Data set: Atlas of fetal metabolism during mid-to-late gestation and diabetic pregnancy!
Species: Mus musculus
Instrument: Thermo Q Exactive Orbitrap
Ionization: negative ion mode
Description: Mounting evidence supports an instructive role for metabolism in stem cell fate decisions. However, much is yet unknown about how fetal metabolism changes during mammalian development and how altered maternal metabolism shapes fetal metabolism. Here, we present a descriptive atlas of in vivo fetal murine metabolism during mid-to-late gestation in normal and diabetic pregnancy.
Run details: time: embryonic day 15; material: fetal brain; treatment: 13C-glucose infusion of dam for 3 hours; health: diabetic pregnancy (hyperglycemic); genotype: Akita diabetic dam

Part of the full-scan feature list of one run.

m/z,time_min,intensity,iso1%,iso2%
247.9098,17.85,1.4e4,-,-
344.8503,17.85,1.2e4,-,-
206.9355,17.85,1.2e4,-,-
328.8766,17.91,6.3e4,-,-
377.9802,17.91,5.2e4,-,-
312.8997,17.91,4.2e4,-,-
264.9065,17.91,4.1e4,-,-
146.9639,17.91,3.0e4,-,-
288.8848,17.91,2.6e4,-,-
426.8520,17.91,2.5e4,-,-
343.8683,17.91,2.0e4,-,-
382.8624,17.91,1.8e4,-,-
355.8758,17.91,1.8e4,-,-
286.9203,17.91,1.3e4,-,-
296.8802,17.91,1.2e4,-,-
266.9273,17.97,1.1e5,-,-
394.8473,17.97,5.0e4,-,-
434.8393,17.97,3.5e4,-,-
448.8336,17.97,3.4e4,-,-
318.8854,17.97,3.1e4,-,-
352.8916,17.97,3.0e4,-,-
335.8803,17.97,2.9e4,-,-
330.8784,17.97,2.5e4,-,-
417.9725,17.97,2.3e4,-,-
239.9277,17.97,2.2e4,-,-
368.8653,17.97,2.2e4,-,-
378.8705,17.97,2.0e4,-,-
109.0388,17.97,1.5e4,-,-
372.8906,18.03,8.5e4,-,-
291.8932,18.03,6.6e4,-,-
332.8986,18.03,6.6e4,-,-
303.9001,18.03,6.2e4,-,-
311.8890,18.03,6.0e4,-,-
306.9195,18.03,5.3e4,-,-
250.9187,18.03,4.1e4,-,-
370.8698,18.03,3.6e4,-,-
371.8672,18.03,2.9e4,-,-
418.8629,18.03,2.9e4,-,-
436.8411,18.03,2.6e4,-,-
500.8109,18.03,2.4e4,-,-
182.8950,18.03,2.4e4,-,-
441.8425,18.03,2.3e4,-,-
258.9074,18.03,2.2e4,-,-
474.8288,18.03,2.2e4,-,-
421.8473,18.03,2.1e4,-,-
210.0786,18.03,2.1e4,-,-
483.9433,18.03,2.1e4,-,-
331.8915,18.03,2.0e4,-,-
304.8991,18.03,1.8e4,-,-
292.9072,18.03,1.7e4,-,-
524.8265,18.03,1.4e4,-,-
406.8782,18.03,1.4e4,-,-
527.9687,18.03,1.3e4,-,-
151.0380,18.03,1.2e4,-,-
438.8619,18.08,6.5e4,-,-
344.8742,18.08,5.7e4,-,-
397.8563,18.08,5.1e4,-,-
364.8701,18.08,5.0e4,-,-
336.8862,18.08,5.0e4,-,-
373.8824,18.08,4.8e4,-,-
356.8824,18.08,4.7e4,-,-
409.8639,18.08,4.7e4,-,-
478.8540,18.08,4.3e4,-,-
462.8458,18.08,4.2e4,-,-
495.8312,18.08,4.0e4,-,-
384.8731,18.08,3.7e4,-,-
389.8671,18.08,3.3e4,-,-
313.9000,18.08,2.7e4,-,-
182.8975,18.08,2.6e4,-,-
320.9007,18.08,2.6e4,-,-
432.8549,18.08,2.5e4,-,-
482.8224,18.08,2.4e4,-,-
470.8340,18.08,2.2e4,-,-
513.8182,18.08,2.2e4,-,-
396.8584,18.08,2.1e4,-,-
589.9070,18.08,1.8e4,-,-
412.8828,18.08,1.6e4,-,-
100.9938,18.14,7.2e4,-,-
366.8824,18.14,6.2e4,-,-
505.8302,18.14,6.0e4,-,-
450.8387,18.14,5.9e4,-,-
452.8491,18.14,4.9e4,-,-
333.8960,18.14,4.8e4,-,-
399.8674,18.14,4.5e4,-,-
100.9794,18.14,3.8e4,-,-
485.8344,18.14,3.7e4,-,-
503.8196,18.14,3.5e4,-,-
548.8125,18.14,3.4e4,-,-
101.9789,18.14,3.4e4,-,-
515.8275,18.14,3.4e4,-,-
417.8532,18.14,3.2e4,-,-
555.8052,18.14,3.2e4,-,-
576.7968,18.14,3.1e4,-,-
439.8597,18.14,3.1e4,-,-
556.8016,18.14,3.1e4,-,-
472.8465,18.14,3.0e4,-,-
523.8155,18.14,2.8e4,-,-
568.8093,18.14,2.7e4,-,-
346.8857,18.14,2.6e4,-,-
184.9505,18.14,2.6e4,-,-
661.7706,18.14,2.5e4,-,-
614.7965,18.14,1.9e4,-,-
544.8245,18.14,1.5e4,-,-
670.7514,18.14,1.3e4,-,-
546.8206,18.20,1.8e5,-,-
484.8468,18.20,1.1e5,-,-
368.3808,18.20,8.0e4,61,-
314.8977,18.20,7.3e4,-,-
348.3847,18.20,6.5e4,-,-
182.9554,18.20,6.2e4,-,-
538.8164,18.20,5.8e4,-,-
419.8636,18.20,5.4e4,-,-
386.8779,18.20,4.5e4,-,-
591.7979,18.20,4.1e4,-,-
664.7751,18.20,4.1e4,-,-
758.7470,18.20,4.0e4,-,-
558.8127,18.20,3.9e4,-,-
183.0278,18.20,3.6e4,-,-
866.7094,18.20,3.6e4,-,-
643.7918,18.20,3.6e4,-,-
644.7805,18.20,3.0e4,-,-
788.7299,18.20,2.9e4,-,-
609.7850,18.20,2.9e4,-,-
817.3906,18.20,2.6e4,-,-
578.8087,18.20,2.4e4,-,-
770.7383,18.20,2.4e4,-,-
735.7449,18.20,2.1e4,-,-
717.7576,18.20,1.9e4,-,-
103.0130,18.20,1.6e4,-,-
930.6831,18.26,2.5e5,13,5
632.7872,18.26,1.8e5,16,-
738.7512,18.26,1.5e5,-,-
771.7371,18.26,1.4e5,-,-
453.8466,18.26,9.1e4,-,-
401.3667,18.26,8.4e4,-,-
908.7003,18.26,8.4e4,-,-
182.9541,18.26,7.4e4,-,-
378.8831,18.26,6.7e4,-,-
754.0758,18.26,6.7e4,-,-
844.7153,18.26,6.3e4,-,-
707.7632,18.26,6.2e4,-,-
696.7709,18.26,5.5e4,-,-
101.0107,18.26,5.3e4,-,-
760.7451,18.26,4.9e4,-,-
652.7854,18.26,4.6e4,-,-
666.2757,18.26,4.6e4,59,-
719.2573,18.26,4.5e4,66,-
343.8939,18.26,4.2e4,-,-
560.3120,18.26,4.2e4,66,-
590.8107,18.26,4.1e4,-,-
813.7271,18.26,3.8e4,-,-
611.7938,18.26,3.4e4,-,-
686.2713,18.26,3.1e4,122,-
81.9892,18.26,3.0e4,-,-
825.2209,18.26,2.9e4,-,-
864.7066,18.26,2.8e4,-,-
970.6723,18.26,2.5e4,-,-
789.7309,18.26,2.4e4,-,-
91.6371,18.26,2.4e4,-,-
674.7705,18.26,2.1e4,-,-
757.7415,18.26,1.9e4,-,-
144.9919,18.26,1.4e4,-,-
685.7687,18.31,2.1e5,18,-
654.7825,18.31,1.5e5,11,-
100.9731,18.31,1.3e5,-,-
791.7336,18.31,1.1e5,-,-
802.7343,18.31,9.0e4,-,-
526.8240,18.31,9.0e4,-,-
268.9225,18.31,8.5e4,-,-
877.7009,18.31,7.2e4,35,-
683.4344,18.31,6.9e4,-,-
897.6974,18.31,6.7e4,-,-
122.9608,18.31,6.5e4,-,-
601.7997,18.31,6.2e4,-,-
732.0868,18.31,6.0e4,-,-
613.2936,18.31,6.0e4,104,-
789.3982,18.31,6.0e4,-,-
749.7546,18.31,4.6e4,-,-
983.6640,18.31,4.3e4,-,-
950.6797,18.31,4.1e4,-,-
356.9012,18.31,4.1e4,-,-
838.0499,18.31,4.0e4,-,-
188.9280,18.31,3.7e4,-,-
580.3074,18.31,3.1e4,114,-
295.4031,18.31,2.8e4,-,-
772.2391,18.31,2.7e4,-,-
873.3723,18.31,2.7e4,-,-
792.2365,18.31,2.7e4,-,-
100.9895,18.31,2.6e4,-,-
855.7178,18.31,2.4e4,-,-
131.9658,18.31,2.3e4,-,-
293.9176,18.31,2.2e4,-,-
621.8108,18.31,1.7e4,-,-
145.9814,18.37,1.9e5,-,-
96.9863,18.37,1.9e5,-,-
200.9553,18.37,1.5e5,-,-
277.9226,18.37,1.3e5,-,-
160.9626,18.37,5.6e4,-,-
178.9734,18.37,5.0e4,-,-
246.9405,18.37,4.9e4,-,-
187.9532,18.37,4.5e4,-,-
82.9729,18.37,4.4e4,-,-
165.9713,18.37,4.4e4,-,-
123.9996,18.37,4.2e4,-,-
253.9253,18.37,3.4e4,-,-
852.7071,18.37,3.4e4,-,-
143.0305,18.37,3.3e4,-,-
739.2535,18.37,3.0e4,-,-
704.7601,18.37,2.9e4,-,-
164.9761,18.37,2.9e4,-,-
114.9993,18.37,2.8e4,-,-
440.8826,18.37,2.6e4,-,-
359.8890,18.37,1.9e4,-,-
204.9687,18.37,1.7e4,-,-
125.0336,18.37,1.2e4,-,-
100.9724,18.43,1.5e5,-,-
99.9997,18.43,1.3e5,-,-
134.9835,18.43,1.3e5,-,-
182.9875,18.43,1.2e5,-,-
620.7790,18.43,1.1e5,-,-
122.9506,18.43,9.5e4,-,-
182.9343,18.43,9.1e4,-,-
100.9872,18.43,9.0e4,-,-
567.7970,18.43,8.8e4,-,-
726.7428,18.43,8.7e4,-,-
100.9960,18.43,8.4e4,-,-
640.7738,18.43,7.7e4,-,-
237.9302,18.43,7.5e4,-,-
746.7416,18.43,6.9e4,-,-
693.7558,18.43,6.4e4,-,-
147.9607,18.43,5.3e4,-,-
662.7682,18.43,4.7e4,-,-
84.9888,18.43,3.9e4,-,-
715.7487,18.43,3.8e4,-,-
799.7195,18.43,3.8e4,70,-
100.9881,18.43,3.7e4,-,-
99.0408,18.43,3.1e4,-,-
166.9318,18.43,3.0e4,-,-
182.9815,18.43,3.0e4,-,-
759.4014,18.43,2.9e4,-,-
140.9576,18.43,2.6e4,-,-
905.6840,18.43,2.6e4,-,-
228.8917,18.43,2.6e4,-,-
228.9556,18.43,2.5e4,-,-
150.9604,18.43,2.4e4,-,-
821.7138,18.43,2.4e4,78,-
688.7594,18.43,2.3e4,-,-
183.0230,18.43,2.0e4,-,-
99.0044,18.43,1.9e4,-,-
168.9708,18.43,1.8e4,-,-
399.8805,18.43,1.5e4,-,-
375.8662,18.48,2.1e5,-,-
355.8702,18.48,2.0e5,-,-
840.6933,18.48,1.6e5,-,-
628.7657,18.48,1.6e5,-,-
673.7609,18.48,1.1e5,-,-
734.7290,18.48,1.0e5,-,-
946.6568,18.48,8.4e4,-,-
587.7929,18.48,7.6e4,29,-
562.7943,18.48,7.6e4,-,-
100.9809,18.48,4.7e4,-,-
461.8338,18.48,4.0e4,-,-
100.9973,18.48,3.1e4,-,-
100.9705,18.48,2.9e4,-,-
100.9764,18.48,2.3e4,-,-
184.9917,18.48,2.3e4,-,-
152.0333,18.48,1.6e4,-,-
236.1717,18.48,1.4e4,-,-
456.8310,18.54,1.8e5,-,-
522.8021,18.54,1.7e5,-,-
500.8210,18.54,7.4e4,-,-
100.9565,18.54,4.6e4,-,-
312.8730,18.54,3.6e4,-,-
328.8856,18.54,3.3e4,-,-
182.9740,18.54,3.1e4,-,-
253.9042,18.54,2.5e4,-,-
366.8412,18.61,2.5e5,-,-
288.8936,18.61,1.5e5,-,-
538.7761,18.61,1.2e5,-,-
187.9322,18.61,6.9e4,-,-
246.9020,18.61,5.6e4,-,-
448.7864,18.66,2.3e5,-,-
382.8151,18.66,2.1e5,-,-
178.9319,18.66,8.2e4,-,-
426.8046,18.66,6.4e4,-,-
328.8468,18.66,5.5e4,-,-
388.8491,18.66,4.5e4,-,-
266.9118,18.66,2.8e4,-,-
72.9720,18.66,2.8e4,-,-
138.9450,18.66,2.1e4,-,-
304.8673,18.72,2.0e5,-,-
464.7600,18.72,1.9e5,-,-
262.8760,18.72,1.1e5,-,-
404.8227,18.72,1.0e5,-,-
564.7160,18.72,7.0e4,-,-
602.6707,18.72,5.9e4,-,-
586.6972,18.72,5.5e4,-,-
158.9481,18.72,5.4e4,-,-
466.7577,18.72,5.0e4,-,-
216.9288,18.72,4.7e4,-,-
138.9338,18.72,3.4e4,-,-
306.8651,18.72,3.3e4,-,-
520.7241,18.72,3.3e4,-,-
360.8336,18.72,3.1e4,-,-
184.9854,18.72,2.7e4,-,-
269.8781,18.72,2.7e4,-,-
182.9209,18.72,1.6e4,-,-
116.9429,18.78,2.0e5,-,-
398.7888,18.78,1.6e5,-,-
480.7339,18.78,1.4e5,-,-
116.9738,18.78,1.1e5,-,-
442.7786,18.78,1.0e5,-,-
161.9553,18.78,9.5e4,-,-
580.6897,18.78,8.5e4,-,-
344.8205,18.78,7.9e4,-,-
160.9399,18.78,7.5e4,-,-
482.7319,18.78,6.6e4,-,-
642.6887,18.78,4.5e4,-,-
504.7782,18.78,4.1e4,-,-
664.6704,18.78,4.0e4,-,-
400.7868,18.78,4.0e4,-,-
444.7766,18.78,3.9e4,-,-
536.6992,18.78,2.9e4,-,-
561.7099,18.78,2.3e4,-,-
596.6632,18.83,9.8e4,-,-
72.9746,18.83,8.2e4,-,-
244.9297,18.83,6.2e4,-,-
542.7336,18.83,5.7e4,-,-
598.6615,18.83,5.5e4,-,-
618.6443,18.83,4.1e4,-,-
138.9567,18.83,3.8e4,-,-
176.9360,18.83,3.6e4,-,-
680.6448,18.83,3.4e4,-,-
660.6615,18.83,3.4e4,-,-
138.9226,18.83,3.1e4,-,-
508.7295,18.83,2.9e4,-,-
138.9895,18.83,2.8e4,-,-
220.8511,18.83,2.7e4,-,-
220.8965,18.83,2.5e4,-,-
125.9578,18.83,2.3e4,-,-
720.5989,18.83,2.1e4,-,-
163.9346,18.83,2.0e4,-,-
756.5545,18.83,2.0e4,-,-
670.6523,18.83,1.9e4,-,-
509.7287,18.83,1.9e4,-,-
894.4657,18.83,1.9e4,-,-
141.9715,18.89,2.0e5,-,-
116.9528,18.89,1.9e5,-,-
242.8931,18.89,1.5e5,-,-
97.9819,18.89,1.5e5,-,-
238.8957,18.89,1.3e5,-,-
134.9681,18.89,9.8e4,-,-
382.8411,18.89,9.5e4,-,-
422.7946,18.89,8.9e4,-,-
116.9610,18.89,8.8e4,-,-
159.0043,18.89,8.1e4,-,-
160.9683,18.89,7.7e4,-,-
116.9490,18.89,7.6e4,-,-
285.8520,18.89,7.6e4,-,-
116.9631,18.89,7.4e4,-,-
460.7505,18.89,7.2e4,-,-
160.9543,18.89,6.8e4,-,-
116.9509,18.89,6.7e4,-,-
202.9159,18.89,6.1e4,-,-
198.9319,18.89,6.0e4,-,-
150.9574,18.89,5.6e4,-,-
198.9106,18.89,5.3e4,-,-
376.8071,18.89,5.1e4,-,-
696.6183,18.89,5.1e4,-,-
116.9644,18.89,5.0e4,-,-
236.8693,18.89,4.8e4,-,-
160.9528,18.89,4.6e4,-,-
118.9997,18.89,4.6e4,-,-
154.8915,18.89,4.3e4,-,-
130.9731,18.89,4.2e4,-,-
634.6183,18.89,3.9e4,-,-
97.9630,18.89,3.9e4,-,-
114.9783,18.89,3.6e4,-,-
179.9086,18.89,3.2e4,-,-
160.9331,18.89,3.0e4,-,-
158.9096,18.89,2.7e4,-,-
74.9721,18.89,2.7e4,-,-
384.8389,18.89,2.7e4,-,-
144.9532,18.89,2.6e4,-,-
636.6171,18.89,2.6e4,-,-
224.8814,18.89,2.5e4,-,-
150.9450,18.89,2.4e4,-,-
198.8833,18.89,2.2e4,-,-
240.8940,18.89,2.1e4,-,-
619.6753,18.89,2.1e4,-,-
190.8898,18.89,1.9e4,-,-
636.6497,18.89,1.8e4,-,-
177.9293,18.94,2.3e5,-,-
414.7627,18.94,2.0e5,-,-
458.7524,18.94,1.9e5,-,-
115.9736,18.94,1.8e5,-,-
496.7077,18.94,1.8e5,-,-
256.8679,18.94,1.6e5,-,-
240.8554,18.94,1.3e5,-,-
520.7518,18.94,1.2e5,-,-
